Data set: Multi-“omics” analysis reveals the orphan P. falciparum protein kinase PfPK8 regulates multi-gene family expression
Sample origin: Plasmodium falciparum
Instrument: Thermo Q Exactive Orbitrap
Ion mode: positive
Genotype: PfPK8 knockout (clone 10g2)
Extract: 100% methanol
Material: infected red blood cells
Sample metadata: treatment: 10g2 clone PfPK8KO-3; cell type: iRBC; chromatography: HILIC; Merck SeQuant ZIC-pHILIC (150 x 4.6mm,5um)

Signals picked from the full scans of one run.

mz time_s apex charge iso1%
253.121 884 3.1e5 - -
173.021 885 1.3e6 - -
356.086 885 5.4e5 - -
625.114 885 3.7e5 - -
339.092 885 2.9e5 - -
458.080 886 1.0e6 - -
339.108 887 8.6e5 - -
613.295 887 7.4e5 - -
277.229 887 7.1e5 - -
348.257 887 6.5e5 - -
331.755 887 6.0e5 - -
530.090 887 6.0e5 - -
491.158 887 2.4e5 - -
791.155 888 9.1e5 - -
427.106 888 7.5e5 - -
395.161 888 7.0e5 - -
691.176 889 1.3e6 - -
974.218 889 2.2e5 - -
483.149 890 8.5e5 - -
874.237 890 5.5e5 - -
91.784 890 1.9e5 - -
185.093 891 1.4e6 - -
206.055 891 1.3e6 - -
86.096 891 1.2e6 - -
148.589 891 7.4e5 - -
340.303 891 7.2e5 - -
342.069 891 5.8e5 - -
166.062 891 5.4e5 - -
161.096 891 5.4e5 - -
356.256 891 5.3e5 - -
247.166 891 2.9e5 - -
97.028 891 2.3e5 - -
296.172 892 8.3e5 - -
389.121 892 7.4e5 - -
794.168 892 2.3e5 - -
611.102 893 9.2e5 - -
331.254 894 1.3e6 - -
367.090 894 1.2e6 - -
436.746 894 8.7e5 - -
104.107 894 7.6e5 - -
455.349 894 7.4e5 - -
326.046 894 7.1e5 - -
413.288 894 6.1e5 - -
299.221 894 4.4e5 - -
304.162 895 7.0e5 - -
299.713 895 4.1e5 - -
341.764 896 1.3e6 - -
446.119 896 8.9e5 - -
130.039 898 1.3e6 - -
184.004 898 1.2e6 - -
130.058 898 8.4e5 - -
116.071 898 3.9e5 - -
235.172 898 1.5e5 - -
88.076 898 1.3e5 - -
330.142 899 1.1e6 - -
146.081 899 5.4e5 - -
348.257 899 5.2e5 - -
177.100 899 4.8e5 - -
222.029 899 3.4e5 - -
101.071 900 1.2e6 - -
409.122 900 4.9e5 - -
251.164 900 3.0e5 - -
471.111 900 2.2e5 - -
293.145 900 8.0e5 - -
169.058 900 4.0e5 - -
224.128 900 3.6e5 - -
284.222 900 3.5e5 - -
882.604 900 3.1e5 - -
102.055 900 2.7e5 - -
468.100 900 2.5e5 - -
519.113 902 1.1e6 - -
130.041 902 9.6e5 - -
518.130 902 3.5e5 - -
122.096 902 3.3e5 - -
614.138 902 3.1e5 - -
132.065 902 2.1e5 - -
184.100 903 6.4e5 - -
147.096 903 6.3e5 - -
323.145 903 3.9e5 - -
343.306 903 2.6e5 - -
146.092 903 2.2e5 - -
114.091 903 2.2e5 - -
412.304 903 2.0e5 - -
377.167 904 9.0e5 1 22
469.339 904 2.8e5 - -
734.567 904 2.6e5 - -
353.193 904 2.6e5 - -
629.325 904 2.2e5 - -
762.598 905 5.1e5 1 52
308.064 905 4.6e5 - -
339.251 905 3.9e5 - -
386.113 905 3.7e5 - -
156.091 905 3.3e5 - -
124.039 905 2.7e5 - -
340.204 905 2.3e5 - -
495.124 905 2.1e5 - -
270.315 906 2.3e5 - -
213.048 906 2.1e5 - -
787.668 906 1.9e5 - -
349.264 907 3.3e5 - -
661.163 907 2.8e5 - -
790.626 907 2.0e5 - -
539.113 907 1.7e5 - -
444.174 908 7.0e5 - -
532.119 908 5.4e5 - -
509.093 908 2.2e5 - -
169.086 908 1.9e5 - -
703.573 908 1.7e5 - -
249.063 908 1.7e5 - -
441.343 909 2.2e5 - -
230.139 909 2.1e5 - -
279.003 909 2.0e5 - -
347.249 909 2.0e5 - -
361.183 910 1.2e6 1 16
378.071 910 9.5e5 1 20
265.114 910 6.7e5 - -
442.185 910 6.5e5 - -
411.056 910 4.6e5 - -
813.684 910 4.6e5 1 55
421.156 910 4.1e5 - -
323.120 910 3.5e5 - -
816.703 910 3.4e5 1 27
413.790 910 3.2e5 - -
789.617 910 2.8e5 - -
566.138 910 2.7e5 - -
134.058 910 2.7e5 - -
124.087 910 2.7e5 - -
216.159 910 2.6e5 - -
315.095 910 2.6e5 - -
684.095 910 2.4e5 - -
173.056 910 2.4e5 - -
767.109 910 2.2e5 - -
192.138 910 2.0e5 - -
261.155 910 1.8e5 - -
260.053 910 1.7e5 - -
605.550 910 1.7e5 - -
505.177 910 1.5e5 - -
246.182 910 1.3e5 - -
481.108 911 1.1e6 1 15
363.150 911 9.3e5 - -
579.144 911 7.1e5 1 39
116.034 911 6.1e5 - -
137.045 911 5.1e5 - -
87.055 911 4.8e5 - -
616.176 911 4.0e5 - -
461.188 911 3.9e5 - -
427.231 911 3.3e5 - -
719.204 911 3.2e5 - -
837.161 911 3.1e5 - -
136.589 911 3.1e5 - -
407.140 911 2.5e5 - -
258.144 911 1.9e5 - -
307.212 911 1.8e5 - -
158.154 911 1.8e5 - -
248.149 911 1.7e5 - -
264.039 912 2.9e5 - -
231.143 912 2.2e5 - -
112.050 913 5.5e5 - -
133.050 913 5.1e5 - -
231.059 913 4.3e5 - -
360.060 913 3.7e5 - -
184.046 913 3.0e5 - -
227.677 913 2.9e5 - -
761.587 913 2.5e5 - -
277.731 913 1.6e5 - -
748.577 913 1.5e5 - -
275.088 913 1.4e5 - -
133.044 913 1.3e5 - -
205.082 914 6.5e5 - -
133.072 914 5.5e5 - -
511.097 914 4.9e5 - -
262.103 914 3.2e5 - -
253.079 914 2.9e5 - -
697.101 914 2.3e5 - -
171.017 914 1.9e5 - -
130.966 914 1.7e5 - -
364.153 914 1.5e5 - -
745.555 914 1.5e5 - -
351.250 914 1.5e5 - -
522.161 914 1.3e5 - -
86.060 915 8.6e5 - -
371.036 915 2.8e5 - -
204.134 915 1.5e5 - -
668.263 915 1.5e5 - -
122.586 916 1.1e6 - -
359.156 916 6.3e5 - -
250.188 916 2.4e5 - -
158.081 916 1.5e5 - -
155.043 917 8.5e5 - -
156.064 917 3.5e5 - -
592.212 917 2.8e5 - -
111.044 917 2.2e5 - -
485.125 917 2.1e5 - -
452.118 917 1.6e5 - -
248.053 917 1.5e5 - -
131.129 917 1.3e5 - -
104.063 918 9.4e5 - -
104.080 918 5.0e5 - -
278.098 918 2.3e5 - -
697.539 918 2.1e5 - -
